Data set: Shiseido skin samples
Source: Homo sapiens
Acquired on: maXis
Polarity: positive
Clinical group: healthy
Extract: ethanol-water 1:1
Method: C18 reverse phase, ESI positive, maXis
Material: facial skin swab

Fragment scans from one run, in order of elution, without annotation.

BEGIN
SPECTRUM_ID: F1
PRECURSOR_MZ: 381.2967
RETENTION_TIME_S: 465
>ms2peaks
359.189, 1000
189.006, 756
340.223, 500
156.988, 492
357.199, 394
339.220, 358
358.190, 358
165.023, 354
210.063, 346
358.230, 346
177.009, 321
354.333, 317
168.044, 280
364.347, 256
297.198, 252
337.166, 252
200.022, 240
310.816, 211
198.995, 207
197.059, 94
365.814, 73
197.958, 69
END

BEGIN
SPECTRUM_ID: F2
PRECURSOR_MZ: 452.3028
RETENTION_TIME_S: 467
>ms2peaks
452.301, 1000
450.271, 923
89.061, 362
277.104, 258
417.340, 208
281.117, 199
284.803, 196
199.093, 166
434.252, 163
437.341, 160
189.164, 157
366.761, 113
425.855, 113
434.762, 89
89.125, 50
END

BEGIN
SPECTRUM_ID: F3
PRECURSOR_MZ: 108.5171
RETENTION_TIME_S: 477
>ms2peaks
98.016, 1000
99.515, 491
78.998, 350
END

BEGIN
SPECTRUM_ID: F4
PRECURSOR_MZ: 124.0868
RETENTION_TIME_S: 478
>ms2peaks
124.086, 1000
123.090, 192
124.037, 64
END

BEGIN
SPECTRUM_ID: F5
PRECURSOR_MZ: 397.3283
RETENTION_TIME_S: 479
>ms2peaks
397.329, 1000
97.065, 72
296.125, 45
239.128, 44
267.127, 41
240.104, 41
153.126, 40
233.226, 39
254.255, 39
120.099, 37
125.021, 37
184.893, 30
111.117, 19
354.842, 13
END

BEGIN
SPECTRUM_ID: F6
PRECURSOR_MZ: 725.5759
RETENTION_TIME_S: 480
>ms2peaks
131.108, 1000
203.167, 862
725.581, 757
275.223, 565
347.279, 520
145.123, 498
149.117, 445
509.406, 239
348.277, 236
233.172, 231
365.286, 225
419.341, 183
221.175, 145
691.281, 140
722.960, 140
437.353, 135
217.174, 134
132.106, 130
433.357, 127
289.241, 126
95.086, 122
257.218, 122
END

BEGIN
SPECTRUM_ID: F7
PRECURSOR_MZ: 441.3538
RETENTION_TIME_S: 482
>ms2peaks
441.355, 1000
439.331, 261
358.226, 140
439.847, 107
214.011, 94
412.312, 94
324.794, 88
422.310, 56
411.388, 50
200.035, 41
311.958, 23
END

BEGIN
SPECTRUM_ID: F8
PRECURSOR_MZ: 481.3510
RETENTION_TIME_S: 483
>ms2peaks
481.350, 1000
351.129, 31
275.089, 28
191.104, 26
479.347, 26
479.377, 26
310.283, 25
275.941, 22
147.074, 21
397.342, 21
448.250, 21
439.833, 19
192.907, 17
439.323, 16
343.228, 15
420.482, 14
311.152, 13
439.279, 13
396.001, 8
END

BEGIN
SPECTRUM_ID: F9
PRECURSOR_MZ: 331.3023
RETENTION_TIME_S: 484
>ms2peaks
331.304, 1000
117.073, 289
180.917, 226
212.916, 184
313.301, 155
258.859, 141
329.188, 141
133.090, 134
329.152, 111
116.964, 105
END

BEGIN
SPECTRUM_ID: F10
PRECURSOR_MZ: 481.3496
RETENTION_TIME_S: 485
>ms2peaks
481.351, 1000
162.909, 36
479.335, 31
311.296, 27
213.990, 22
303.181, 22
314.864, 20
367.243, 17
369.961, 17
179.108, 16
257.143, 15
479.409, 15
117.958, 15
465.065, 11
309.070, 10
408.364, 7
478.347, 6
END

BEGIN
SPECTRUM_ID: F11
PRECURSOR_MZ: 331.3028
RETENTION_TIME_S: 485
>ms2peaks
331.304, 1000
95.015, 341
308.892, 253
187.016, 247
259.873, 212
274.232, 165
314.294, 155
180.936, 152
275.273, 152
310.862, 152
162.905, 129
313.296, 120
329.181, 77
289.856, 36
END

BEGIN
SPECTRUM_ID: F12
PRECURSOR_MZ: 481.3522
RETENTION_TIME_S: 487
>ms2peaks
139.131, 1000
131.007, 813
464.359, 785
407.243, 748
438.135, 739
202.898, 701
442.118, 692
109.101, 664
449.055, 664
167.106, 636
160.912, 617
479.334, 617
275.178, 561
419.346, 533
478.382, 533
240.915, 374
439.034, 355
138.051, 299
463.351, 243
445.731, 159
479.370, 159
END

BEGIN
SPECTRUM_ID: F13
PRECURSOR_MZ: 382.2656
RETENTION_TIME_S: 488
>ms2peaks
382.267, 1000
238.148, 720
259.130, 295
109.065, 264
280.199, 264
297.241, 261
203.174, 228
326.842, 225
198.887, 198
345.191, 198
149.961, 185
201.016, 185
349.179, 179
289.132, 161
275.948, 152
293.149, 152
378.107, 134
166.111, 55
END

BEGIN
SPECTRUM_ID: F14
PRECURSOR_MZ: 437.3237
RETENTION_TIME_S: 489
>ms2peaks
437.322, 1000
182.893, 114
295.127, 93
353.193, 93
412.211, 82
435.314, 71
375.843, 59
417.325, 23
END

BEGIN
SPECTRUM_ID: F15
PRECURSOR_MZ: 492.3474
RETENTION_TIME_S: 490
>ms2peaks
251.072, 1000
363.192, 555
250.084, 311
364.209, 258
252.073, 186
182.097, 183
492.354, 164
182.119, 144
233.058, 125
195.080, 117
268.095, 108
266.135, 95
363.260, 94
477.406, 91
183.098, 86
277.085, 86
488.975, 78
467.000, 77
167.092, 66
179.080, 63
363.336, 61
453.869, 58
END

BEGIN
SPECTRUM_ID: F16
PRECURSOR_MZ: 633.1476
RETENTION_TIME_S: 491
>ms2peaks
633.155, 1000
631.472, 217
99.083, 136
82.946, 121
573.459, 115
225.058, 108
363.214, 102
381.227, 102
337.385, 98
377.193, 96
511.814, 92
284.260, 89
283.176, 85
525.362, 83
429.083, 82
300.069, 78
332.865, 74
484.729, 73
629.462, 73
199.023, 70
165.092, 69
498.808, 69
END

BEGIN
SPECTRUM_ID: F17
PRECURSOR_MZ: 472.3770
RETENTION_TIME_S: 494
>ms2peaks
472.376, 1000
224.168, 198
95.109, 147
284.813, 132
251.189, 131
184.137, 126
107.087, 116
278.221, 110
90.977, 103
171.015, 97
376.321, 96
173.132, 94
225.177, 90
336.261, 89
389.319, 89
231.999, 83
236.163, 77
454.356, 68
323.261, 44
236.833, 41
END

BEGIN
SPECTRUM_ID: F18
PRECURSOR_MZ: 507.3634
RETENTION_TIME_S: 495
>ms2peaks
507.362, 1000
480.142, 151
505.343, 88
121.100, 67
283.170, 67
340.817, 67
281.009, 60
304.894, 60
482.246, 59
365.291, 58
449.241, 45
END

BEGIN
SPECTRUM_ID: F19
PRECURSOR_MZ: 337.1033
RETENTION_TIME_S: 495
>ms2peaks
337.105, 1000
133.985, 340
80.950, 317
237.136, 285
290.872, 233
270.911, 184
230.933, 181
274.844, 136
165.054, 58
END

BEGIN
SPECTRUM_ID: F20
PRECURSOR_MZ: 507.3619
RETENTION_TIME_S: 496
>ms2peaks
507.360, 1000
105.072, 217
195.106, 213
322.806, 181
329.248, 179
505.602, 179
313.105, 173
251.123, 163
450.270, 161
359.370, 153
340.818, 135
416.710, 131
271.088, 127
201.156, 117
203.159, 105
505.385, 93
313.266, 91
482.679, 40
END

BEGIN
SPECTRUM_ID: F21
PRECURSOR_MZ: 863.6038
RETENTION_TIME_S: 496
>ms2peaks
790.579, 1000
789.567, 888
863.613, 751
729.555, 433
775.559, 426
788.685, 296
791.582, 285
663.451, 256
309.279, 244
730.116, 213
730.535, 213
789.644, 197
629.908, 195
177.107, 186
369.239, 182
131.104, 177
513.383, 177
746.827, 173
778.601, 168
420.953, 166
529.372, 166
662.369, 150
END

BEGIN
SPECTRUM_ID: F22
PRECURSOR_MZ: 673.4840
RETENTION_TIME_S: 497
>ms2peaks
673.483, 1000
573.387, 507
574.400, 304
643.431, 210
143.107, 185
671.468, 182
457.321, 177
103.074, 169
519.821, 169
117.105, 146
619.425, 138
427.354, 130
331.176, 126
465.773, 123
598.907, 119
571.370, 116
321.150, 110
531.386, 109
175.125, 104
363.256, 104
286.149, 102
573.499, 102
END

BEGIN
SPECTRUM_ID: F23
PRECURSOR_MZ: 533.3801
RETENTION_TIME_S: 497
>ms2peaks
533.382, 1000
531.387, 114
133.090, 82
531.296, 79
445.205, 68
324.254, 65
471.395, 61
530.394, 61
268.818, 57
220.943, 50
488.911, 44
226.829, 42
247.858, 35
487.725, 28
176.113, 27
265.101, 23
275.092, 17
END

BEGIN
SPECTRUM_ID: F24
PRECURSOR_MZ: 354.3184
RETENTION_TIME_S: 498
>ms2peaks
331.303, 1000
354.316, 890
349.312, 243
131.091, 196
218.201, 189
101.061, 183
300.888, 181
333.305, 181
135.112, 146
129.073, 144
332.317, 144
167.114, 140
99.064, 138
340.897, 135
113.029, 133
245.229, 129
218.942, 123
111.120, 120
283.266, 120
111.060, 116
313.284, 114
330.851, 97
END

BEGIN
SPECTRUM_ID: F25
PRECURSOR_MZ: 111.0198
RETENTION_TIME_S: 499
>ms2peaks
101.020, 1000
88.003, 886
92.951, 877
END

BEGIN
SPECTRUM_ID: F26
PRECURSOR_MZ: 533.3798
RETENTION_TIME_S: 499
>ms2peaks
533.384, 1000
362.982, 145
344.825, 143
111.081, 129
89.059, 115
230.967, 115
452.723, 110
259.103, 107
339.294, 107
185.948, 95
90.069, 93
294.939, 92
337.129, 86
489.758, 74
531.380, 64
437.219, 47
517.401, 44
527.584, 22
END

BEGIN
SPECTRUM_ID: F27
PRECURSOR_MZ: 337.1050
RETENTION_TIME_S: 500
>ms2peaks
337.105, 1000
317.933, 250
332.887, 172
335.150, 169
203.145, 157
331.892, 142
300.809, 100
END

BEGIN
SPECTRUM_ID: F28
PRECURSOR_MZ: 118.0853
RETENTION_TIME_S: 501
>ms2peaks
118.088, 1000
116.969, 162
117.117, 154
END

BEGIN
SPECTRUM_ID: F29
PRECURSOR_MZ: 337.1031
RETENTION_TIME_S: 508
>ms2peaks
337.105, 1000
156.028, 223
335.245, 178
207.121, 175
301.020, 169
297.126, 61
END

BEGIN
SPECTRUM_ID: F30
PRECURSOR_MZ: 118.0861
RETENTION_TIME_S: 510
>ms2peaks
118.087, 1000
118.110, 157
END

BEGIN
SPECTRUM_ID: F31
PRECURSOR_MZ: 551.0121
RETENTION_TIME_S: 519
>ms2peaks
171.137, 1000
527.988, 580
332.900, 473
156.980, 432
339.017, 345
383.910, 341
385.271, 341
537.972, 318
385.415, 307
351.149, 273
538.989, 242
451.296, 239
190.903, 231
324.327, 231
296.262, 220
107.083, 216
371.084, 212
295.268, 208
549.219, 208
534.454, 186
382.333, 182
548.447, 155
END

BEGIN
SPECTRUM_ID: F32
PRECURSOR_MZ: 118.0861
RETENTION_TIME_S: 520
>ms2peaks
118.087, 1000
END

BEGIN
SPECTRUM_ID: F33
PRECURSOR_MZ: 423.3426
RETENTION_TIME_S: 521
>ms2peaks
423.344, 1000
284.812, 217
307.220, 176
134.085, 167
185.055, 165
358.830, 153
279.119, 138
406.976, 135
338.341, 129
421.307, 122
408.356, 109
219.178, 102
417.862, 92
402.849, 32
413.339, 23
END

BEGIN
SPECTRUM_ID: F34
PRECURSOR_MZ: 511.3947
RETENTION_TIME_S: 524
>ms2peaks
511.397, 1000
427.815, 158
491.415, 151
268.849, 141
466.869, 130
495.403, 117
342.777, 108
285.818, 99
509.528, 98
426.275, 89
426.995, 89
233.128, 79
245.182, 76
489.811, 65
196.127, 43
277.212, 38
353.259, 27
END

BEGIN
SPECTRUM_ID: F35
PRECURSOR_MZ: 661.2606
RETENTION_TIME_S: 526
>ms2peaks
493.350, 1000
327.254, 327
494.353, 249
328.254, 109
495.354, 79
149.071, 60
157.096, 56
349.239, 56
659.496, 54
189.054, 53
493.444, 50
190.139, 50
495.296, 49
157.125, 48
658.500, 47
309.289, 46
191.079, 45
192.100, 39
511.319, 38
188.097, 35
143.105, 35
635.459, 34
END

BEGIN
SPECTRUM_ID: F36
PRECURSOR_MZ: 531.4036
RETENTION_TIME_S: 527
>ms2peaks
327.254, 1000
493.349, 496
328.253, 169
113.131, 82
127.119, 66
331.157, 52
283.279, 50
99.120, 47
353.986, 41
494.350, 41
349.226, 40
163.085, 39
329.260, 39
488.681, 39
138.134, 38
331.206, 34
167.080, 33
128.114, 32
291.974, 31
528.242, 31
529.368, 28
328.184, 24
END

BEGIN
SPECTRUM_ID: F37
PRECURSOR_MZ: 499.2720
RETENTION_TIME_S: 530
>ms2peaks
499.277, 1000
399.229, 152
162.905, 138
184.897, 136
293.171, 111
237.145, 78
366.920, 78
339.161, 77
END

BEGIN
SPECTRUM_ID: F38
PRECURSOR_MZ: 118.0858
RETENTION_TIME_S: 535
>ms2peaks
118.086, 1000
117.066, 121
118.131, 17
END

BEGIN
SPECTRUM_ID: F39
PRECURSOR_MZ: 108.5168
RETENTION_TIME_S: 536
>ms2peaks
100.016, 1000
93.057, 829
END

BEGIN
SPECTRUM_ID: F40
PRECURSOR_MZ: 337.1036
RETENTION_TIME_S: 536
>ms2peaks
337.105, 1000
162.900, 89
299.052, 76
262.933, 22
END

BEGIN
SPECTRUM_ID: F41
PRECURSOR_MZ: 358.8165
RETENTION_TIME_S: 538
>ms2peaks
190.904, 1000
135.113, 943
208.909, 857
262.869, 728
357.187, 728
296.280, 471
END

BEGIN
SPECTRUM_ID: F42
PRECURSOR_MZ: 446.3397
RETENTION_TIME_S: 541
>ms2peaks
387.278, 1000
383.269, 961
386.281, 905
401.286, 898
247.195, 882
167.057, 732
131.106, 724
164.133, 669
149.034, 630
369.264, 559
400.273, 551
431.096, 551
258.175, 543
109.087, 528
385.281, 520
359.283, 512
441.295, 504
345.654, 433
371.194, 433
200.169, 394
311.204, 386
185.113, 252
END

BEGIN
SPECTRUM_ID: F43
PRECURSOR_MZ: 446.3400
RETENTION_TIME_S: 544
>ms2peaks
383.278, 1000
329.227, 683
315.217, 587
95.045, 548
82.040, 512
113.055, 452
301.231, 381
126.064, 377
272.072, 377
384.279, 373
442.312, 353
387.279, 337
311.212, 333
362.821, 329
142.164, 325
401.291, 325
401.331, 317
288.900, 294
203.165, 278
345.189, 262
403.307, 242
113.098, 234
END

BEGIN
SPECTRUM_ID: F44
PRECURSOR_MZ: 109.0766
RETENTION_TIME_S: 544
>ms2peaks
109.077, 1000
82.068, 206
END

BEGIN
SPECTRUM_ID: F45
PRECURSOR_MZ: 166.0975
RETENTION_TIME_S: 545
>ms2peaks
166.100, 1000
124.087, 380
126.076, 218
END

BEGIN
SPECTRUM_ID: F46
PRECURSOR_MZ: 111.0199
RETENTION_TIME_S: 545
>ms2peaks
108.517, 1000
END

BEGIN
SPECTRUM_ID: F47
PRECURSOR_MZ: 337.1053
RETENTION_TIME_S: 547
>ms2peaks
337.107, 1000
268.989, 52
END

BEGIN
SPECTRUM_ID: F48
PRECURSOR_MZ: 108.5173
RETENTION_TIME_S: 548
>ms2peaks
97.008, 1000
END

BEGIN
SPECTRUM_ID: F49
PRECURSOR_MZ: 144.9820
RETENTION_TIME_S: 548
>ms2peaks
121.966, 1000
144.981, 809
103.992, 91
END

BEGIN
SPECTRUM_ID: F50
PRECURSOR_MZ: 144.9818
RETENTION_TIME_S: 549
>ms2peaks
121.966, 1000
144.980, 765
133.956, 107
131.957, 82
103.955, 78
END

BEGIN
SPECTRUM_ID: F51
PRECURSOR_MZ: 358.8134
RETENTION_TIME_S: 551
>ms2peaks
190.902, 1000
208.910, 200
213.122, 182
242.851, 181
190.049, 155
342.005, 144
357.231, 124
357.182, 120
286.142, 118
281.235, 107
END

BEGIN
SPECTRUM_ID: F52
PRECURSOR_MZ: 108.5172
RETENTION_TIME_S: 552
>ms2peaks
97.009, 1000
99.512, 786
END

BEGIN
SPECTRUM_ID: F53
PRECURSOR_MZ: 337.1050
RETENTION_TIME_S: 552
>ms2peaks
337.106, 1000
157.141, 255
300.819, 210
291.165, 203
135.121, 185
317.317, 172
82.943, 156
335.301, 156
302.154, 41
END

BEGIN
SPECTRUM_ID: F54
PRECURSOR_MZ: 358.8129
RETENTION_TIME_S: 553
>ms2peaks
190.898, 1000
206.916, 309
162.047, 247
328.816, 238
191.908, 228
231.165, 213
313.193, 158
172.108, 154
357.195, 142
190.971, 99
214.139, 65
END

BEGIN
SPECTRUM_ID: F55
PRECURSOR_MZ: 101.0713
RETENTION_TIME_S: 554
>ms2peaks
101.070, 1000
END

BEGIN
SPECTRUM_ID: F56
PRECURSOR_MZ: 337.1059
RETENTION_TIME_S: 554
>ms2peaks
337.106, 1000
80.950, 238
89.053, 233
249.181, 173
167.053, 171
287.996, 109
END

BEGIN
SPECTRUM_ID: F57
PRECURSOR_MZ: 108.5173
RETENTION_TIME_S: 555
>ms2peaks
108.055, 1000
108.081, 986
END

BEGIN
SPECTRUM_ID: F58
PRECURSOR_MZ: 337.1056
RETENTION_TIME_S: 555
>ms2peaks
337.105, 1000
256.265, 234
314.895, 177
319.297, 152
308.876, 137
165.924, 125
318.977, 121
298.120, 98
279.226, 30
END

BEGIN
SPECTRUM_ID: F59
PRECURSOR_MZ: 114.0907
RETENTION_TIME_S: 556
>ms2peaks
114.092, 1000
114.015, 194
END

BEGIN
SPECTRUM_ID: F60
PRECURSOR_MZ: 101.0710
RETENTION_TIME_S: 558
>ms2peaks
101.072, 1000
101.183, 30
END
